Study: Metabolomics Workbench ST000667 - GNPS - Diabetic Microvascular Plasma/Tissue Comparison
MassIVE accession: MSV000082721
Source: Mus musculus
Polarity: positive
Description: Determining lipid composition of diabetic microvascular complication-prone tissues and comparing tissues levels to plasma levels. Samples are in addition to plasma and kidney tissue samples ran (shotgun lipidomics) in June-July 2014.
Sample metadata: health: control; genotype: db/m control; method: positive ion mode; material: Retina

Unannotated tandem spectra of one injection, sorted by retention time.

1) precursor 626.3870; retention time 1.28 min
{"peakList": {"184.0721": 20,"503.1830": 59,"503.2162": 6,"504.1840": 12,"505.1914": 24,"521.2022": 4,"564.2369": 30,"566.2146": 8,"568.3381": 100,"626.3923": 52}}

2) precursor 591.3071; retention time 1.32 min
{"peakList": {"59.0626": 8,"104.1084": 1,"133.0834": 1,"291.2374": 1,"292.2412": 1,"336.2527": 1,"427.0032": 1,"448.2576": 2,"486.9203": 1,"531.2357": 2,"532.2479": 12,"533.3667": 2,"573.3947": 4,"574.3836": 3,"574.4181": 1,"589.4324": 1,"591.3099": 100}}

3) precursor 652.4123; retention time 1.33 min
{"peakList": {"184.0730": 65,"367.1922": 75,"503.1874": 21,"509.2091": 13,"570.2480": 32,"570.2860": 7,"592.2350": 98,"652.4042": 100}}

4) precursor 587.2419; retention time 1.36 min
{"peakList": {"59.0630": 11,"125.0024": 1,"184.0735": 9,"185.0760": 2,"195.0201": 1,"195.0336": 1,"298.8442": 1,"300.8726": 1,"393.2843": 1,"393.3389": 2,"420.8625": 1,"482.9244": 3,"585.3714": 1,"585.4294": 1,"587.2422": 100}}

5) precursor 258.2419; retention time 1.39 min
{"peakList": {"98.9762": 9,"157.0173": 13,"212.2337": 8,"217.0167": 100,"223.1700": 5,"223.2037": 5,"230.2450": 21,"240.2349": 22,"241.2183": 5,"258.2410": 55}}

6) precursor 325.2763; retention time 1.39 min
{"peakList": {"81.0712": 7,"83.0850": 18,"124.1165": 9,"133.0874": 34,"176.1057": 100,"180.1703": 29,"208.1668": 74,"223.1434": 58,"226.1834": 46,"251.2450": 18,"264.9752": 6,"282.1079": 42,"307.2519": 24,"308.2607": 37,"308.2765": 14}}

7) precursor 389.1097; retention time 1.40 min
{"peakList": {"116.9677": 28,"134.9786": 6,"195.0357": 100,"371.0539": 23}}

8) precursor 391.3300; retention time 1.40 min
{"peakList": {"116.9725": 5,"121.0306": 2,"123.1169": 3,"149.0224": 25,"167.0322": 4,"174.0870": 4,"195.0316": 2,"196.0439": 2,"197.0355": 3,"223.0610": 2,"318.2409": 32,"374.1836": 1,"374.2396": 1,"391.3302": 100}}

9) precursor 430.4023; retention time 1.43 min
{"peakList": {"59.0627": 49,"195.0344": 5,"413.2766": 66,"430.4013": 100}}

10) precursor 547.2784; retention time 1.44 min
{"peakList": {"59.0632": 20,"133.0804": 1,"133.0954": 1,"184.0729": 7,"247.2045": 5,"291.2269": 1,"292.2345": 6,"383.1363": 2,"403.2504": 5,"427.0099": 2,"487.0380": 6,"529.3815": 9,"530.1810": 5,"530.3765": 21,"547.2806": 100}}

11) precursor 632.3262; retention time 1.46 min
{"peakList": {"337.0247": 5,"377.0539": 4,"449.2750": 7,"455.0979": 16,"495.1323": 22,"573.1775": 100,"573.2554": 4,"615.2266": 41,"632.3307": 33}}

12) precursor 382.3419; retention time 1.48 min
{"peakList": {"59.0624": 52,"105.0684": 5,"197.1214": 3,"214.9606": 21,"233.0972": 7,"322.0320": 13,"347.2853": 13,"365.2350": 25,"365.3016": 46,"382.3437": 100}}

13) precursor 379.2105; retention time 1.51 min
{"peakList": {"59.0665": 11,"142.9545": 6,"149.0236": 45,"172.9392": 5,"195.0354": 7,"214.9524": 100,"217.0202": 31,"232.9609": 15,"232.9732": 11,"256.9656": 31,"258.9501": 44,"275.0253": 12,"276.9742": 6,"296.9625": 13,"318.9695": 4}}

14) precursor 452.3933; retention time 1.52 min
{"peakList": {"59.0611": 15,"89.0617": 13,"133.0848": 21,"149.0223": 6,"177.1098": 5,"195.1222": 12,"239.1387": 11,"239.1496": 63,"244.0162": 8,"392.1041": 3,"409.9908": 3,"435.2794": 18,"435.3280": 7,"435.3557": 21,"435.3763": 32,"452.3887": 100}}

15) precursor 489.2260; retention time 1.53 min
{"peakList": {"105.0716": 100,"119.0494": 17,"181.0598": 16,"195.0295": 11,"211.0583": 11,"229.0739": 10,"229.9233": 12,"237.0834": 81,"253.0928": 12,"293.1008": 7,"392.3458": 53,"408.3706": 54}}

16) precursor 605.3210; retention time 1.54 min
{"peakList": {"59.0629": 8,"59.0770": 2,"195.0384": 1,"217.0177": 21,"393.0268": 2,"411.0456": 24,"425.1642": 1,"441.3083": 1,"442.3110": 3,"587.4149": 3,"588.2028": 1,"605.3176": 100}}

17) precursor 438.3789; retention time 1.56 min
{"peakList": {"59.0632": 5,"89.0596": 18,"133.0869": 20,"149.0185": 5,"151.0951": 6,"177.1127": 5,"239.1480": 73,"256.9694": 14,"421.2544": 6,"421.3463": 41,"421.3648": 10,"438.3738": 100}}

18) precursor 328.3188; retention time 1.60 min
{"peakList": {"55.0564": 3,"58.0714": 36,"69.0722": 9,"139.0049": 9,"293.2424": 25,"311.2025": 13,"311.2100": 32,"328.3171": 100}}

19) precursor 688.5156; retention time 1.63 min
{"peakList": {"133.0861": 2,"177.1085": 4,"195.0375": 2,"223.0831": 1,"300.2624": 1,"300.2928": 6,"309.1867": 2,"431.0749": 3,"503.2992": 8,"544.3163": 8,"653.2943": 18,"671.2906": 4,"671.4998": 17,"688.5129": 100}}

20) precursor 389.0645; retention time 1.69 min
{"peakList": {"116.9680": 25,"134.9784": 5,"195.0356": 100,"371.0529": 21,"389.0620": 6}}

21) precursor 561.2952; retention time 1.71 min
{"peakList": {"59.0628": 17,"134.0883": 1,"195.0455": 1,"232.9958": 1,"367.1933": 24,"501.1436": 4,"502.2470": 2,"503.2345": 1,"517.0860": 2,"561.2957": 100}}

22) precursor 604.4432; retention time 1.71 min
{"peakList": {"121.0664": 12,"133.0904": 9,"177.1286": 53,"207.1014": 45,"217.0148": 11,"253.0908": 10,"261.2240": 17,"263.1634": 100,"305.2501": 10,"410.2770": 7,"447.2584": 55,"475.2401": 21,"500.0466": 11,"507.4477": 8,"531.2808": 11,"544.1625": 9,"544.3264": 24,"544.3513": 30,"546.3455": 23,"587.3540": 12,"587.3876": 12,"587.4114": 59}}

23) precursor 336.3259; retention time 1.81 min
{"peakList": {"59.0627": 100,"81.0714": 5,"95.0869": 6,"97.1020": 5,"147.1183": 4,"216.9462": 4,"275.9610": 6,"277.1510": 6,"301.2892": 6,"319.2515": 8,"319.2838": 7,"319.3022": 18}}

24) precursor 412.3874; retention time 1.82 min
{"peakList": {"59.0626": 71,"98.9853": 4,"141.0668": 3,"148.8851": 4,"149.0234": 6,"150.0238": 3,"195.0366": 4,"217.0182": 51,"218.0199": 43,"232.9827": 11,"250.9919": 4,"293.0020": 14,"311.0096": 5,"352.0375": 10,"352.2146": 5,"354.3238": 3,"374.3127": 6,"377.2720": 4,"377.3022": 4,"395.2280": 5,"395.2985": 8,"412.3862": 100}}

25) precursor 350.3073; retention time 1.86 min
{"peakList": {"79.0584": 9,"121.1177": 9,"135.1182": 2,"149.1335": 5,"226.1740": 13,"235.2126": 3,"333.2514": 4,"333.2754": 23,"333.2875": 30,"333.3046": 15,"350.3069": 100}}

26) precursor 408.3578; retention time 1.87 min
{"peakList": {"59.0628": 26,"149.0206": 40,"195.0365": 20,"195.1282": 7,"214.2536": 4,"283.0468": 20,"348.1775": 13,"358.1685": 14,"373.3051": 19,"391.2677": 19,"391.3381": 14,"408.3537": 100}}

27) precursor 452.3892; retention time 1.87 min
{"peakList": {"59.0634": 10,"59.0667": 5,"89.0627": 26,"133.0803": 10,"133.0894": 19,"177.1099": 8,"195.0425": 4,"195.1203": 8,"239.1495": 100,"258.2816": 71,"271.9394": 20,"301.2769": 11,"393.1558": 6,"417.3338": 83,"435.2929": 13,"435.3650": 6,"435.4121": 19,"452.3897": 79}}

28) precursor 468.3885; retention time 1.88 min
{"peakList": {"89.0621": 6,"133.0818": 16,"195.0385": 3,"255.2519": 3,"283.1742": 51,"283.1928": 10,"451.3546": 24,"451.3756": 30,"468.3842": 100}}

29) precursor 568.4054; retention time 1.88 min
{"peakList": {"184.0729": 34,"492.3432": 9,"510.3511": 100,"568.4056": 17}}

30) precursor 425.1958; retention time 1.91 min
{"peakList": {"59.0627": 1,"89.0594": 5,"133.0839": 5,"155.0092": 5,"172.9824": 2,"190.9888": 1,"195.0352": 3,"217.0242": 3,"239.1462": 6,"239.1613": 4,"240.1507": 1,"260.9927": 2,"261.0074": 1,"304.9413": 2,"321.0256": 1,"364.9736": 5,"365.1826": 4,"407.3311": 4,"408.2622": 22,"408.3366": 8,"425.1962": 100}}

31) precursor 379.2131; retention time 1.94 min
{"peakList": {"145.9050": 4,"149.0241": 17,"214.9534": 25,"217.0116": 12,"232.9668": 13,"256.9688": 31,"257.0068": 6,"258.9676": 6,"318.9910": 9,"319.1907": 100,"337.2071": 22}}

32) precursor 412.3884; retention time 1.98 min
{"peakList": {"59.0638": 77,"100.1081": 4,"217.0195": 4,"218.0202": 8,"231.0743": 4,"232.9876": 4,"352.0544": 4,"354.3314": 5,"374.3081": 4,"412.3871": 100}}

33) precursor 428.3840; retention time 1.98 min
{"peakList": {"59.0629": 38,"59.0856": 3,"271.1461": 3,"309.2792": 21,"327.0561": 11,"393.2568": 5,"393.3827": 2,"411.2882": 16,"428.3799": 100}}

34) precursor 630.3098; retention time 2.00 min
{"peakList": {"262.0814": 3,"304.0196": 5,"473.2619": 14,"527.2115": 27,"532.3305": 76,"548.3120": 6,"570.2955": 6,"572.2706": 3,"630.3026": 100}}

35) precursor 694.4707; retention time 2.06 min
{"peakList": {"184.0725": 24,"441.9836": 2,"455.1860": 3,"473.2654": 6,"485.1901": 3,"511.2010": 3,"514.2591": 3,"529.3290": 6,"532.3366": 10,"579.5391": 9,"588.2933": 29,"614.3281": 7,"617.9984": 4,"632.3165": 2,"634.2893": 8,"634.3196": 2,"636.0308": 2,"636.4193": 3,"663.2963": 2,"674.3408": 3,"692.2439": 2,"694.4636": 100}}

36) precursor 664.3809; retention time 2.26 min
{"peakList": {"119.0493": 1,"184.0723": 5,"295.1185": 1,"295.1936": 1,"470.3155": 1,"517.2192": 4,"535.2181": 5,"535.2642": 1,"573.2823": 2,"647.3549": 29,"664.3837": 100}}

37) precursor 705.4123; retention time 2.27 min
{"peakList": {"59.0619": 3,"175.1199": 2,"407.1783": 2,"448.9898": 4,"449.1152": 2,"511.1997": 2,"548.8417": 2,"585.3948": 5,"603.3871": 3,"625.1747": 3,"645.0921": 2,"645.1674": 2,"645.4094": 2,"645.4487": 11,"664.3525": 4,"664.3640": 1,"664.3814": 9,"682.3994": 7,"687.2302": 2,"688.4239": 2,"695.1649": 3,"705.4119": 100}}

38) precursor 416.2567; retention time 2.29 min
{"peakList": {"295.1933": 36,"296.1975": 100,"313.2038": 12,"314.2076": 39,"355.2190": 5,"356.2210": 21,"356.2505": 4,"374.2267": 5,"374.2553": 7,"399.2494": 9}}

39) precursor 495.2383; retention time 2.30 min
{"peakList": {"154.9454": 5,"217.0143": 37,"217.0254": 10,"238.9971": 100,"393.1729": 47,"435.2026": 24,"435.2142": 6,"453.2174": 18}}

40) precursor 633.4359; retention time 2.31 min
{"peakList": {"377.1975": 24,"453.1794": 8,"573.4166": 100,"591.4200": 27,"633.4329": 24}}

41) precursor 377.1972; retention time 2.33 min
{"peakList": {"98.9847": 8,"116.9698": 6,"123.1149": 7,"180.1155": 3,"182.1917": 3,"183.1941": 2,"195.0350": 6,"241.9618": 3,"256.9637": 39,"274.9750": 19,"295.1908": 8,"317.1848": 15,"377.1988": 100}}

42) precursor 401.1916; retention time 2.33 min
{"peakList": {"59.0657": 5,"141.0499": 1,"207.0652": 2,"281.2206": 3,"289.0713": 9,"360.1804": 1,"401.1924": 100}}

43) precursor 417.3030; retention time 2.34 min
{"peakList": {"295.2003": 21,"296.1987": 17,"297.1960": 100,"299.1755": 12,"300.1576": 12,"314.1978": 17,"315.2007": 13,"357.2188": 14,"400.2556": 10}}

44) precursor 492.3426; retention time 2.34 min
{"peakList": {"86.0964": 2,"251.0455": 8,"307.1096": 15,"363.1725": 34,"419.2336": 22,"433.2661": 5,"475.2969": 37,"475.3462": 2,"490.7620": 2,"492.3460": 100}}

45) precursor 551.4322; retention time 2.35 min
{"peakList": {"184.0768": 5,"185.0782": 5,"195.0376": 8,"295.1919": 68,"313.2056": 70,"355.0327": 4,"491.2131": 14,"551.4321": 100}}

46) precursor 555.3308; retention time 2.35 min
{"peakList": {"238.9996": 6,"355.0707": 15,"356.0683": 9,"393.1626": 9,"411.1893": 11,"435.2181": 18,"453.2304": 6,"495.1707": 12,"495.2295": 17,"495.2688": 9,"497.2772": 100,"555.3324": 21}}

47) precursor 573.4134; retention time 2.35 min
{"peakList": {"195.0355": 41,"217.0180": 10,"379.2877": 8,"411.0513": 8,"453.1795": 100,"471.1930": 40,"489.2000": 9,"513.1072": 24,"513.2066": 24,"573.4207": 61}}

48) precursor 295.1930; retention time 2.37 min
{"peakList": {"56.9694": 2,"116.9685": 34,"134.9768": 3,"147.1167": 3,"162.0969": 4,"195.0361": 47,"196.0431": 5,"197.0805": 4,"237.0833": 50,"295.1932": 100}}

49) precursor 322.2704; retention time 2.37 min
{"peakList": {"59.0717": 1,"98.9763": 2,"161.8440": 6,"201.9716": 5,"262.9865": 19,"306.2748": 9,"322.2682": 100}}

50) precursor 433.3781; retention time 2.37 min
{"peakList": {"81.0702": 2,"116.9692": 4,"123.1154": 5,"195.0364": 12,"239.0001": 8,"294.2456": 9,"295.1919": 2,"342.2725": 7,"360.2886": 34,"392.1673": 11,"433.3762": 100}}

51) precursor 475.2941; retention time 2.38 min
{"peakList": {"295.1928": 100,"313.2036": 51,"331.2182": 7,"355.2157": 66,"363.1754": 8,"373.2114": 12,"377.1841": 4,"415.2372": 21}}

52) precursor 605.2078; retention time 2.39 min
{"peakList": {"59.0627": 12,"217.0167": 59,"411.0463": 53,"605.2067": 100}}

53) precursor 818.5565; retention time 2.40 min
{"peakList": {"104.1070": 4,"524.3525": 1,"546.3475": 1,"696.2640": 4,"756.3232": 4,"756.3476": 3,"758.4225": 5,"759.3828": 3,"818.5540": 100}}

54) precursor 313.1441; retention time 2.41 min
{"peakList": {"59.0616": 18,"91.0565": 70,"118.0877": 7,"149.0247": 100,"166.0522": 4,"169.9090": 7,"205.0844": 40,"295.1935": 13}}

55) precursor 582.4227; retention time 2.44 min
{"peakList": {"104.1066": 9,"184.0744": 14,"441.3235": 5,"506.3520": 12,"524.3707": 100,"582.4208": 13}}

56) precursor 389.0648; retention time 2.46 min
{"peakList": {"116.9682": 34,"134.9783": 4,"195.0352": 100,"371.0535": 21,"389.0628": 9}}

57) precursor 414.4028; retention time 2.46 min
{"peakList": {"59.0656": 10,"232.9802": 6,"233.9894": 18,"251.9976": 9,"293.0038": 8,"294.0071": 16,"354.2285": 9,"376.3195": 100,"378.3242": 10,"397.2926": 8}}

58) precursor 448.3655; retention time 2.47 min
{"peakList": {"59.0626": 79,"116.9702": 8,"195.0368": 22,"196.0425": 10,"253.0901": 9,"254.0922": 9,"372.0633": 6,"390.0859": 4,"448.3650": 100}}

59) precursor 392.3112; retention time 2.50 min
{"peakList": {"69.0721": 4,"95.0842": 4,"97.1049": 4,"109.1001": 4,"123.1176": 5,"149.0259": 12,"150.0251": 5,"271.9390": 35,"289.9454": 4,"301.2866": 12,"319.2978": 44,"321.3054": 5,"336.3239": 83,"338.3286": 11,"354.3390": 12,"357.0664": 3,"357.2518": 6,"374.2031": 4,"374.2890": 4,"374.3049": 11,"375.3008": 4,"392.3110": 100}}

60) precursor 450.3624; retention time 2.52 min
{"peakList": {"59.0625": 51,"116.9674": 15,"195.0340": 100,"256.2962": 7,"433.3017": 6,"450.3616": 71}}
